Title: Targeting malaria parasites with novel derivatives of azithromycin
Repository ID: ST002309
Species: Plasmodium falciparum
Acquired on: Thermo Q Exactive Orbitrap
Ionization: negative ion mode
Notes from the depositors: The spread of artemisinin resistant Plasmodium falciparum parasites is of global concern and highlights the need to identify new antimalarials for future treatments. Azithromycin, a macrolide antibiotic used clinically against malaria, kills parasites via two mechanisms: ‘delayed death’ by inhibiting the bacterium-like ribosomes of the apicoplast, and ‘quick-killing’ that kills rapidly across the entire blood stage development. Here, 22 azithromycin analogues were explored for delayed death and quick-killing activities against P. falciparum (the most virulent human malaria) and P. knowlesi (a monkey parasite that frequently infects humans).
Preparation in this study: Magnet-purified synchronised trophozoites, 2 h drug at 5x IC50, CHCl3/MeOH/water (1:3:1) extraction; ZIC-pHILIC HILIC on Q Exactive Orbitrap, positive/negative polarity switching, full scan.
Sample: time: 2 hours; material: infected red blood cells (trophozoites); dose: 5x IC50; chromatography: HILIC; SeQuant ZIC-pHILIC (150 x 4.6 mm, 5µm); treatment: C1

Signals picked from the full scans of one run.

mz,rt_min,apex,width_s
747.791,10.98,7.1e4,15
931.192,10.98,6.9e4,4
122.959,10.98,5.6e4,12
878.210,10.98,5.1e4,17
754.083,11.00,1.5e5,38
749.762,11.00,1.3e5,7
186.972,11.00,1.1e5,73
167.058,11.00,8.5e4,47
746.754,11.00,6.4e4,17
739.762,11.00,5.9e4,7
273.926,11.00,4.9e4,9
560.316,11.01,7.5e4,11
772.245,11.01,7.1e4,20
895.366,11.01,6.6e4,14
661.452,11.01,6.2e4,8
702.791,11.01,6.0e4,15
122.955,11.01,4.7e4,10
983.673,11.03,1.7e5,20
873.379,11.03,9.9e4,23
303.909,11.03,9.7e4,21
1049.985,11.03,6.3e4,7
188.963,11.03,6.2e4,10
710.118,11.03,5.3e4,12
762.484,11.03,5.3e4,13
100.974,11.04,1.1e5,5
855.726,11.04,8.3e4,57
420.876,11.04,7.8e4,15
164.964,11.04,5.4e4,10
269.249,11.04,4.6e4,10
682.123,11.04,4.5e4,9
379.890,11.04,4.5e4,15
897.706,11.06,1.8e5,95
188.968,11.06,1.2e5,11
886.727,11.06,1.1e5,9
100.996,11.06,1.0e5,6
838.059,11.06,9.6e4,26
122.982,11.06,9.3e4,4
295.406,11.06,8.8e4,33
716.790,11.06,8.7e4,27
228.889,11.06,8.5e4,10
613.299,11.06,7.8e4,22
1003.669,11.06,7.8e4,20
228.969,11.06,7.1e4,13
792.245,11.06,6.5e4,12
184.995,11.06,5.7e4,5
508.837,11.06,5.3e4,12
199.171,11.06,5.2e4,7
144.995,11.06,5.0e4,9
184.937,11.06,5.0e4,9
825.060,11.06,4.6e4,17
140.958,11.06,4.5e4,6
833.744,11.08,9.6e4,26
599.834,11.08,6.7e4,8
190.955,11.08,6.5e4,5
683.817,11.08,6.4e4,16
654.788,11.09,2.1e5,112
736.798,11.09,1.1e5,14
171.066,11.09,1.1e5,22
290.030,11.09,1.0e5,81
705.797,11.09,8.0e4,6
800.772,11.09,7.7e4,10
580.817,11.09,6.7e4,13
91.639,11.09,5.7e4,8
371.218,11.09,3.4e4,9
336.898,11.11,1.8e5,84
613.800,11.11,1.4e5,136
769.768,11.11,9.3e4,7
557.842,11.11,9.2e4,10
822.753,11.11,7.8e4,9
809.791,11.11,6.5e4,5
100.979,11.11,6.1e4,18
182.010,11.11,5.6e4,6
325.904,11.11,4.9e4,7
488.309,11.11,3.9e4,17
219.099,11.12,9.1e4,20
811.764,11.12,6.7e4,8
825.227,11.12,5.7e4,9
630.833,11.12,5.6e4,13
674.797,11.14,1.0e5,55
1056.653,11.14,5.3e4,14
129.020,11.14,4.9e4,5
842.759,11.14,4.5e4,12
643.798,11.16,9.8e4,12
100.975,11.16,8.8e4,11
739.261,11.16,8.3e4,15
188.974,11.16,6.8e4,10
228.894,11.16,6.5e4,11
272.019,11.16,6.0e4,23
122.986,11.16,5.5e4,7
747.788,11.17,9.6e4,5
686.279,11.17,6.5e4,11
232.026,11.17,5.0e4,16
291.895,11.17,4.9e4,12
919.702,11.17,4.3e4,8
189.088,11.19,7.6e4,13
1107.296,11.19,4.6e4,7
140.967,11.19,3.2e4,6
1085.306,11.20,4.9e4,9
279.233,11.20,4.1e4,45
882.782,11.20,4.1e4,6
437.168,11.22,1.0e5,13
652.789,11.22,7.3e4,12
906.734,11.22,7.0e4,14
803.070,11.22,6.2e4,6
972.681,11.22,5.7e4,16
966.011,11.22,5.4e4,8
1089.635,11.22,5.3e4,7
1001.334,11.22,4.8e4,6
188.969,11.24,1.3e5,7
100.997,11.24,1.1e5,7
122.983,11.24,1.1e5,7
228.971,11.24,8.2e4,4
188.036,11.24,7.6e4,12
864.720,11.24,6.2e4,4
236.105,11.24,4.9e4,4
939.702,11.24,4.8e4,10
206.984,11.24,4.7e4,7
140.997,11.24,4.5e4,6
294.961,11.24,4.4e4,9
966.762,11.25,4.5e4,11
760.753,11.27,1.3e5,32
648.119,11.27,7.3e4,4
105.936,11.27,5.9e4,9
122.977,11.27,4.7e4,8
772.745,11.27,3.8e4,15
992.689,11.27,3.8e4,15
732.428,11.27,3.8e4,32
560.818,11.27,3.7e4,6
441.864,11.28,8.3e4,34
225.065,11.28,6.1e4,10
702.791,11.28,5.5e4,12
845.728,11.28,5.2e4,6
158.989,11.28,4.1e4,40
184.985,11.28,3.8e4,11
314.901,11.30,2.1e5,136
157.026,11.30,1.7e5,16
473.860,11.30,1.4e5,37
732.093,11.30,1.3e5,24
237.092,11.30,9.5e4,4
813.734,11.30,8.6e4,7
504.860,11.30,8.5e4,7
96.970,11.30,6.5e4,9
91.639,11.30,5.8e4,18
188.916,11.30,5.2e4,23
269.249,11.30,4.4e4,6
932.692,11.30,4.1e4,25
1098.654,11.31,1.3e5,131
154.037,11.31,5.5e4,8
203.083,11.33,1.5e5,19
122.958,11.33,4.9e4,11
188.962,11.33,4.5e4,11
157.051,11.33,4.0e4,6
313.040,11.33,3.6e4,13
838.394,11.33,3.5e4,12
663.807,11.35,1.3e5,22
694.807,11.35,8.8e4,13
100.979,11.35,6.5e4,24
251.065,11.35,4.6e4,18
866.716,11.36,8.3e4,7
641.824,11.36,5.9e4,10
269.076,11.36,5.2e4,11
204.913,11.36,4.5e4,12
809.787,11.38,4.5e4,9
898.207,11.40,6.3e4,7
710.118,11.40,4.7e4,6
767.748,11.40,4.5e4,7
451.305,11.40,3.5e4,5
860.047,11.41,8.9e4,22
170.997,11.41,7.6e4,36
1015.676,11.41,3.7e4,13
683.440,11.43,1.8e5,68
513.211,11.43,6.0e4,13
560.819,11.43,5.7e4,5
1001.331,11.43,4.6e4,20
825.060,11.43,4.0e4,13
255.110,11.43,3.6e4,10
844.725,11.44,2.2e5,101
187.098,11.44,5.9e4,8
992.690,11.44,5.2e4,6
332.147,11.46,9.0e4,14
714.816,11.46,5.6e4,12
100.973,11.47,1.0e5,5
188.907,11.47,1.0e5,9
122.951,11.47,7.6e4,5
228.888,11.47,6.2e4,13
778.791,11.47,4.6e4,6
810.073,11.47,4.2e4,9
140.957,11.47,4.0e4,3
882.781,11.47,3.8e4,10
758.778,11.49,1.1e5,20
970.688,11.49,1.0e5,47
769.770,11.49,7.1e4,6
699.480,11.49,6.9e4,36
862.775,11.49,5.1e4,12
739.431,11.49,4.9e4,9
723.459,11.49,4.6e4,19
822.752,11.51,7.3e4,17
979.342,11.51,5.4e4,25
727.779,11.51,5.3e4,6
526.839,11.52,2.0e5,8
